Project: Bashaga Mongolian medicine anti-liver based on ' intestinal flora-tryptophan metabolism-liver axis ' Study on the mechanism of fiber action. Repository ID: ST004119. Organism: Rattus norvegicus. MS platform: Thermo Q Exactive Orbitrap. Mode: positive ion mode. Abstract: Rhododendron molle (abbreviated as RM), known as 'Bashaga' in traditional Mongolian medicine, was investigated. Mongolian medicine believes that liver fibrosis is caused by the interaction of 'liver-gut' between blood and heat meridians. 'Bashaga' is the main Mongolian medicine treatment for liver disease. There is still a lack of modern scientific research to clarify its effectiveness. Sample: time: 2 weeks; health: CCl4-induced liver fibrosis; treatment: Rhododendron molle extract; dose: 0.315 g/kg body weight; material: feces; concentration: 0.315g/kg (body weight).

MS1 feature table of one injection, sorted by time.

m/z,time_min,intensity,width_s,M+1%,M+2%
103.095,10.98,2.1e5,77,-,-
124.087,11.01,2.0e6,60,-,-
521.384,11.01,1.9e6,9,61,-
479.347,11.01,1.1e6,26,23,-
475.378,11.01,7.3e5,9,-,-
462.310,11.01,5.9e5,9,-,-
457.367,11.01,5.4e5,11,-,-
419.352,11.01,3.3e5,19,-,-
293.247,11.01,2.9e5,24,-,-
504.305,11.01,2.8e5,11,-,-
345.204,11.01,2.3e5,34,-,-
383.367,11.01,2.3e5,17,-,-
621.469,11.05,2.5e6,6,-,-
808.577,11.05,1.7e6,19,38,-
413.341,11.05,1.4e6,19,-,-
852.603,11.05,1.3e6,24,42,-
501.847,11.05,1.0e6,9,73,-
369.261,11.05,9.7e5,11,-,-
523.859,11.05,5.2e5,15,-,-
813.531,11.05,4.7e5,22,39,-
417.336,11.05,4.5e5,11,-,-
857.558,11.05,4.1e5,24,-,-
228.232,11.05,3.9e5,22,-,-
406.329,11.05,3.8e5,34,-,-
400.402,11.05,3.5e5,37,-,-
382.186,11.05,2.9e5,90,-,-
347.279,11.05,2.9e5,9,-,-
350.290,11.05,1.9e5,19,-,-
383.313,11.09,2.4e6,6,-,-
319.263,11.09,1.5e6,11,-,-
764.551,11.09,1.4e6,19,47,-
386.363,11.09,8.8e5,9,-,-
364.305,11.09,7.4e5,11,-,-
481.823,11.09,7.3e5,28,-,-
469.344,11.09,5.0e5,13,-,-
356.334,11.09,3.5e5,17,-,-
512.379,11.09,3.0e5,60,-,-
403.246,11.09,2.6e5,24,-,-
479.835,11.12,2.0e6,9,71,-
112.520,11.12,9.2e5,19,-,-
